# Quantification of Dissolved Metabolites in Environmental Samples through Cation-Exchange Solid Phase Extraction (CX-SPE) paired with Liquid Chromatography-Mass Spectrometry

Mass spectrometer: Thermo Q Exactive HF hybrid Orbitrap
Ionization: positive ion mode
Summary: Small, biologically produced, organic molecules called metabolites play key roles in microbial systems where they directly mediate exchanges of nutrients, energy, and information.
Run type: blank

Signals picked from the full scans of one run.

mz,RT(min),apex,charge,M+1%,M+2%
318.900,12.42,1.6e4,-,-,-
332.869,12.42,1.6e4,-,-,-
137.082,12.42,1.3e4,-,-,-
280.900,12.42,1.3e4,-,-,-
298.909,12.43,1.5e4,-,-,-
202.934,12.45,2.2e4,-,-,-
136.076,12.45,1.3e4,-,-,-
120.941,12.47,1.4e4,-,-,-
213.094,12.48,2.4e4,-,-,-
335.978,12.50,2.1e4,-,-,-
416.373,12.50,1.4e4,-,-,-
157.134,12.51,1.3e4,-,-,-
294.969,12.53,4.5e4,-,-,-
369.101,12.53,1.7e4,-,-,-
228.997,12.55,9.0e4,-,-,-
238.976,12.55,5.1e4,-,-,-
246.964,12.55,3.2e4,-,-,-
400.093,12.55,3.0e4,-,-,-
204.979,12.55,2.5e4,-,-,-
334.962,12.55,2.2e4,-,-,-
184.980,12.55,1.4e4,-,-,-
278.969,12.55,1.2e4,-,-,-
105.045,12.56,6.8e4,-,-,-
97.051,12.56,1.8e4,-,-,-
103.051,12.56,1.5e4,-,-,-
311.057,12.58,2.5e4,-,-,-
195.013,12.58,2.3e4,-,-,-
355.021,12.58,2.1e4,-,-,-
121.076,12.58,1.9e4,-,-,-
175.026,12.58,1.8e4,-,-,-
286.956,12.58,1.6e4,-,-,-
217.107,12.58,1.4e4,-,-,-
127.025,12.59,8.2e4,-,-,-
378.111,12.59,3.6e4,-,-,-
333.038,12.59,3.3e4,-,-,-
543.162,12.59,2.2e4,-,-,-
172.024,12.59,1.8e4,-,-,-
102.075,12.59,1.5e4,-,-,-
121.966,12.59,1.5e4,-,-,-
522.203,12.59,1.4e4,-,-,-
315.301,12.59,1.3e4,-,-,-
127.050,12.59,1.3e4,-,-,-
239.149,12.59,1.3e4,-,-,-
587.750,12.61,2.0e4,-,-,-
230.150,12.61,1.4e4,-,-,-
129.139,12.61,1.4e4,-,-,-
571.151,12.61,1.4e4,-,-,-
337.153,12.63,5.5e4,-,-,-
521.180,12.63,2.9e4,-,-,-
457.087,12.63,2.3e4,-,-,-
437.101,12.63,2.1e4,-,-,-
141.066,12.63,1.5e4,-,-,-
230.248,12.63,1.3e4,-,-,-
120.081,12.63,1.3e4,-,-,-
731.302,12.64,1.8e4,-,-,-
527.158,12.64,1.8e4,-,-,-
375.139,12.64,1.3e4,-,-,-
162.103,12.64,1.3e4,-,-,-
393.120,12.66,6.6e4,-,-,-
588.232,12.66,6.0e4,-,-,-
85.051,12.66,1.4e4,-,-,-
149.060,12.66,1.3e4,-,-,-
435.105,12.67,7.2e4,-,-,-
483.110,12.67,6.7e4,-,-,-
461.129,12.67,5.6e4,-,-,-
398.125,12.67,3.4e4,-,-,-
379.150,12.67,3.2e4,-,-,-
374.195,12.67,3.2e4,-,-,-
89.042,12.67,3.2e4,-,-,-
151.070,12.67,1.9e4,-,-,-
252.048,12.67,1.5e4,-,-,-
180.109,12.67,1.3e4,-,-,-
137.071,12.69,1.7e4,-,-,-
497.095,12.69,1.5e4,-,-,-
167.154,12.69,1.3e4,-,-,-
209.154,12.71,1.5e4,-,-,-
148.097,12.71,1.5e4,-,-,-
103.956,12.72,1.9e4,-,-,-
89.060,12.72,1.4e4,-,-,-
147.984,12.72,1.4e4,-,-,-
536.165,12.74,1.4e4,-,-,-
154.086,12.74,1.3e4,-,-,-
105.045,12.76,6.4e4,-,-,-
136.076,12.76,1.3e4,-,-,-
341.087,12.79,1.3e4,-,-,-
399.891,12.79,1.3e4,-,-,-
323.057,12.80,6.2e4,-,-,-
102.075,12.80,1.5e4,-,-,-
356.881,12.82,1.9e4,-,-,-
175.098,12.82,1.4e4,-,-,-
397.974,12.82,1.3e4,-,-,-
466.991,12.84,2.0e4,-,-,-
120.941,12.84,1.6e4,-,-,-
141.114,12.84,1.6e4,-,-,-
492.324,12.84,1.4e4,-,-,-
256.264,12.84,1.4e4,-,-,-
127.062,12.84,1.3e4,-,-,-
70.041,12.87,1.5e4,-,-,-
128.071,12.87,1.3e4,-,-,-
362.023,12.89,3.5e4,-,-,-
317.997,12.89,1.3e4,-,-,-
378.862,12.90,1.3e4,-,-,-
126.970,12.93,2.2e4,-,-,-
213.094,12.93,2.0e4,-,-,-
97.065,12.93,1.8e4,-,-,-
180.102,12.93,1.3e4,-,-,-
181.170,12.93,1.3e4,-,-,-
198.950,12.95,1.5e4,-,-,-
90.056,12.95,1.3e4,-,-,-
402.016,12.98,1.9e4,-,-,-
336.862,12.98,1.4e4,-,-,-
262.900,13.00,1.5e4,-,-,-
294.874,13.00,1.5e4,-,-,-
229.199,13.02,1.5e4,-,-,-
275.091,13.02,1.4e4,-,-,-
371.092,13.02,1.3e4,-,-,-
105.045,13.03,5.7e4,-,-,-
298.909,13.03,1.5e4,-,-,-
67.030,13.03,1.5e4,-,-,-
322.867,13.05,1.9e4,-,-,-
137.082,13.06,1.4e4,-,-,-
108.081,13.06,1.3e4,-,-,-
145.097,13.08,1.5e4,-,-,-
384.221,13.08,1.4e4,-,-,-
84.081,13.08,1.3e4,-,-,-
167.093,13.10,1.6e4,-,-,-
97.051,13.10,1.5e4,-,-,-
276.895,13.10,1.5e4,-,-,-
62.049,13.10,1.4e4,-,-,-
175.098,13.10,1.3e4,-,-,-
70.041,13.11,1.2e4,-,-,-
105.045,13.13,6.1e4,-,-,-
332.869,13.13,1.6e4,-,-,-
202.934,13.15,2.6e4,-,-,-
352.260,13.15,1.4e4,-,-,-
213.094,13.18,1.8e4,-,-,-
296.052,13.19,3.7e4,-,-,-
178.993,13.19,2.4e4,-,-,-
296.918,13.19,2.2e4,-,-,-
105.045,13.21,6.3e4,-,-,-
186.912,13.21,2.0e4,-,-,-
250.025,13.21,1.5e4,-,-,-
170.097,13.21,1.3e4,-,-,-
180.109,13.21,1.3e4,-,-,-
200.975,13.23,1.7e4,-,-,-
369.101,13.23,1.6e4,-,-,-
380.874,13.24,1.8e4,-,-,-
252.025,13.26,3.1e4,-,-,-
144.043,13.26,1.5e4,-,-,-
452.322,13.26,1.5e4,-,-,-
115.095,13.28,1.3e4,-,-,-
141.102,13.29,1.3e4,-,-,-
198.950,13.29,1.3e4,-,-,-
108.045,13.29,1.3e4,-,-,-
399.891,13.29,1.2e4,-,-,-
290.884,13.31,1.9e4,-,-,-
111.081,13.31,1.3e4,-,-,-
165.071,13.32,1.3e4,-,-,-
139.097,13.36,1.3e4,-,-,-
250.892,13.39,3.2e4,-,-,-
114.055,13.39,1.4e4,-,-,-
250.178,13.39,1.3e4,-,-,-
276.895,13.39,1.3e4,-,-,-
105.045,13.41,6.4e4,-,-,-
227.129,13.41,1.4e4,-,-,-
242.223,13.41,1.3e4,-,-,-
164.107,13.41,1.3e4,-,-,-
146.926,13.47,1.8e4,-,-,-
256.264,13.47,1.4e4,-,-,-
384.221,13.47,1.3e4,-,-,-
492.324,13.49,1.6e4,-,-,-
73.065,13.49,1.4e4,-,-,-
200.975,13.49,1.3e4,-,-,-
154.086,13.49,1.2e4,-,-,-
229.199,13.50,1.6e4,-,-,-
340.882,13.52,3.9e4,-,-,-
318.901,13.52,2.7e4,-,-,-
227.175,13.52,2.5e4,-,-,-
192.138,13.52,1.9e4,-,-,-
445.165,13.52,1.4e4,-,-,-
137.071,13.52,1.3e4,-,-,-
352.047,13.54,1.2e4,-,-,-
322.910,13.55,2.2e4,-,-,-
181.170,13.60,1.5e4,-,-,-
397.398,13.60,1.4e4,-,-,-
310.877,13.60,1.3e4,-,-,-
536.864,13.62,1.5e4,-,-,-
101.035,13.62,1.3e4,-,-,-
136.076,13.64,1.4e4,-,-,-
97.051,13.65,2.4e4,-,-,-
70.041,13.65,2.2e4,-,-,-
540.211,13.65,1.9e4,-,-,-
127.050,13.65,1.4e4,-,-,-
140.143,13.65,1.4e4,-,-,-
162.103,13.65,1.2e4,-,-,-
112.062,13.67,8.2e4,-,-,-
96.056,13.67,6.1e4,-,-,-
120.056,13.67,4.0e4,-,-,-
107.061,13.67,3.8e4,-,-,-
148.112,13.67,2.0e4,-,-,-
85.051,13.67,1.9e4,-,-,-
142.004,13.67,1.7e4,-,-,-
144.081,13.67,1.7e4,-,-,-
274.057,13.67,1.5e4,-,-,-
98.097,13.67,1.4e4,-,-,-
220.932,13.67,1.3e4,-,-,-
90.055,13.67,1.3e4,-,-,-
108.081,13.67,1.2e4,-,-,-
135.067,13.68,1.5e4,-,-,-
120.081,13.68,1.4e4,-,-,-
134.097,13.68,1.4e4,-,-,-
84.081,13.70,1.6e4,-,-,-
113.046,13.70,1.5e4,-,-,-
165.071,13.70,1.3e4,-,-,-
127.062,13.75,1.4e4,-,-,-
292.908,13.76,2.3e4,-,-,-
305.048,13.76,1.6e4,-,-,-
105.045,13.78,6.1e4,-,-,-
78.956,13.78,4.3e4,-,-,-
292.876,13.78,3.6e4,-,-,-
397.974,13.78,1.3e4,-,-,-
129.957,13.80,2.8e4,-,-,-
108.045,13.80,1.7e4,-,-,-
135.102,13.80,1.3e4,-,-,-
276.895,13.80,1.3e4,-,-,-
137.107,13.80,1.3e4,-,-,-
226.905,13.93,2.4e4,-,-,-
105.045,13.94,6.3e4,-,-,-
402.883,13.94,2.5e4,-,-,-
213.094,13.94,1.8e4,-,-,-
226.937,13.96,3.3e4,-,-,-
304.900,13.96,1.4e4,-,-,-
179.064,13.96,1.3e4,-,-,-
453.881,13.96,1.3e4,-,-,-
416.373,13.96,1.3e4,-,-,-
536.864,13.96,1.2e4,-,-,-
120.973,13.98,5.2e4,-,-,-
378.901,13.98,2.4e4,-,-,-
418.893,13.99,2.0e4,-,-,-
375.938,14.01,4.7e4,-,-,-
311.945,14.01,1.8e4,-,-,-
184.920,14.01,1.8e4,-,-,-
273.960,14.01,1.5e4,-,-,-
141.102,14.01,1.4e4,-,-,-
142.004,14.01,1.3e4,-,-,-
452.881,14.03,5.0e4,-,-,-
105.045,14.04,5.7e4,-,-,-
116.028,14.04,1.4e4,-,-,-
108.081,14.11,1.2e4,-,-,-
186.944,14.14,7.4e4,-,-,-
188.942,14.14,1.4e4,-,-,-
120.941,14.14,1.3e4,-,-,-
181.034,14.16,7.1e4,-,-,-
374.904,14.16,6.9e4,-,-,-
438.842,14.16,3.0e4,-,-,-
422.867,14.16,2.1e4,-,-,-
202.922,14.16,1.8e4,-,-,-
162.929,14.16,1.7e4,-,-,-
232.912,14.16,1.4e4,-,-,-
115.051,14.17,1.7e4,-,-,-
67.030,14.17,1.3e4,-,-,-
165.071,14.20,1.5e4,-,-,-
222.950,14.20,1.4e4,-,-,-
155.990,14.20,1.2e4,-,-,-
164.971,14.22,1.7e4,-,-,-
351.938,14.24,3.4e4,-,-,-
130.958,14.24,1.8e4,-,-,-
200.968,14.24,1.5e4,-,-,-
447.347,14.24,1.3e4,-,-,-
250.178,14.24,1.3e4,-,-,-
194.997,14.27,1.9e4,-,-,-
210.930,14.27,1.4e4,-,-,-
208.934,14.29,2.7e4,-,-,-
406.203,14.29,1.6e4,-,-,-
274.944,14.29,1.5e4,-,-,-
137.082,14.29,1.4e4,-,-,-
316.189,14.29,1.3e4,-,-,-
193.002,14.30,4.4e4,-,-,-
230.917,14.30,3.3e4,-,-,-
181.170,14.30,1.5e4,-,-,-
153.102,14.32,1.3e4,-,-,-
139.098,14.34,1.3e4,-,-,-
492.324,14.34,1.3e4,-,-,-
206.046,14.34,1.2e4,-,-,-
180.982,14.35,1.8e4,-,-,-
397.398,14.35,1.4e4,-,-,-
145.097,14.37,1.4e4,-,-,-
196.941,14.40,3.1e4,-,-,-
140.972,14.40,1.4e4,-,-,-
209.013,14.42,2.1e4,-,-,-
154.087,14.42,1.3e4,-,-,-
447.347,14.45,1.3e4,-,-,-
137.071,14.45,1.2e4,-,-,-
156.949,14.47,5.8e4,-,-,-
134.967,14.47,3.7e4,-,-,-
262.913,14.47,2.0e4,-,-,-
141.983,14.47,2.0e4,-,-,-
302.905,14.47,1.4e4,-,-,-
214.939,14.47,1.3e4,-,-,-
181.170,14.47,1.2e4,-,-,-
207.018,14.48,4.8e4,-,-,-
346.054,14.48,1.7e4,-,-,-
298.880,14.50,2.9e4,-,-,-
195.025,14.50,1.2e4,-,-,-
178.986,14.51,3.5e4,-,-,-
214.984,14.51,2.3e4,-,-,-
217.007,14.51,1.5e4,-,-,-
338.872,14.51,1.3e4,-,-,-
276.898,14.53,3.9e4,-,-,-
376.008,14.53,2.7e4,-,-,-
139.988,14.55,5.6e4,-,-,-
146.118,14.55,1.5e4,-,-,-
213.094,14.55,1.4e4,-,-,-
175.098,14.56,1.6e4,-,-,-
452.322,14.60,1.4e4,-,-,-
115.964,14.61,2.2e4,-,-,-
186.953,14.61,1.5e4,-,-,-
495.958,14.61,1.5e4,-,-,-
90.056,14.61,1.2e4,-,-,-
179.126,14.63,2.3e4,-,-,-
442.274,14.63,1.7e4,-,-,-
436.850,14.63,1.3e4,-,-,-
346.844,14.65,2.7e4,-,-,-
70.041,14.65,1.2e4,-,-,-
108.081,14.66,1.4e4,-,-,-
384.221,14.68,1.5e4,-,-,-
115.123,14.69,3.1e4,-,-,-
354.026,14.71,9.3e4,-,-,-
183.965,14.71,7.1e4,-,-,-
220.916,14.71,6.9e4,-,-,-
404.819,14.71,6.7e4,-,-,-
278.862,14.71,5.5e4,-,-,-
340.866,14.71,4.5e4,-,-,-
257.933,14.71,4.4e4,-,-,-
524.769,14.71,3.7e4,-,-,-
398.812,14.71,3.3e4,-,-,-
300.844,14.71,3.1e4,-,-,-
478.822,14.71,3.1e4,-,-,-
432.238,14.71,1.8e4,-,-,-
168.069,14.71,1.6e4,-,-,-
165.991,14.71,1.6e4,-,-,-
420.793,14.71,1.6e4,-,-,-
275.278,14.71,1.6e4,-,-,-
580.763,14.71,1.5e4,-,-,-
101.035,14.71,1.4e4,-,-,-
137.082,14.71,1.3e4,-,-,-
137.983,14.73,6.8e4,-,-,-
502.787,14.73,6.3e4,-,-,-
105.045,14.73,6.2e4,-,-,-
473.976,14.73,5.5e4,-,-,-
296.045,14.73,4.0e4,-,-,-
264.884,14.73,3.7e4,-,-,-
460.814,14.73,3.4e4,-,-,-
240.906,14.73,3.1e4,-,-,-
158.913,14.73,3.0e4,-,-,-
244.024,14.73,2.9e4,-,-,-
144.934,14.73,2.8e4,-,-,-
593.925,14.73,2.7e4,-,-,-
252.138,14.73,2.6e4,-,-,-
456.840,14.73,2.6e4,-,-,-
384.833,14.73,2.5e4,-,-,-
303.902,14.73,2.3e4,-,-,-
622.736,14.73,2.2e4,-,-,-
133.028,14.73,2.0e4,-,-,-
213.094,14.73,1.9e4,-,-,-
252.977,14.73,1.8e4,-,-,-
518.760,14.73,1.7e4,-,-,-
377.882,14.73,1.6e4,-,-,-
325.884,14.73,1.6e4,-,-,-
158.986,14.73,1.6e4,-,-,-
591.403,14.73,1.5e4,-,-,-
401.869,14.73,1.4e4,-,-,-
458.820,14.73,1.4e4,-,-,-
167.107,14.73,1.3e4,-,-,-
448.784,14.73,1.2e4,-,-,-
313.996,14.74,1.9e4,-,-,-
312.041,14.74,1.5e4,-,-,-
492.324,14.74,1.5e4,-,-,-
89.060,14.74,1.4e4,-,-,-
221.008,14.74,1.3e4,-,-,-
202.997,14.76,3.0e4,-,-,-
451.885,14.76,2.3e4,-,-,-
286.866,14.76,1.8e4,-,-,-
149.060,14.76,1.5e4,-,-,-
141.102,14.76,1.3e4,-,-,-
306.852,14.78,8.8e4,-,-,-
426.802,14.78,2.6e4,-,-,-
228.123,14.78,1.2e4,-,-,-
322.826,14.79,1.9e4,-,-,-
229.199,14.79,1.5e4,-,-,-
92.071,14.81,2.6e4,-,-,-
156.949,14.81,1.8e4,-,-,-
95.044,14.81,1.5e4,-,-,-
148.097,14.82,1.3e4,-,-,-
101.080,14.86,1.3e4,-,-,-
222.911,14.87,3.6e4,-,-,-
102.075,14.87,1.7e4,-,-,-
133.064,14.87,1.6e4,-,-,-
180.895,14.89,6.3e4,-,-,-
224.979,14.89,4.5e4,-,-,-
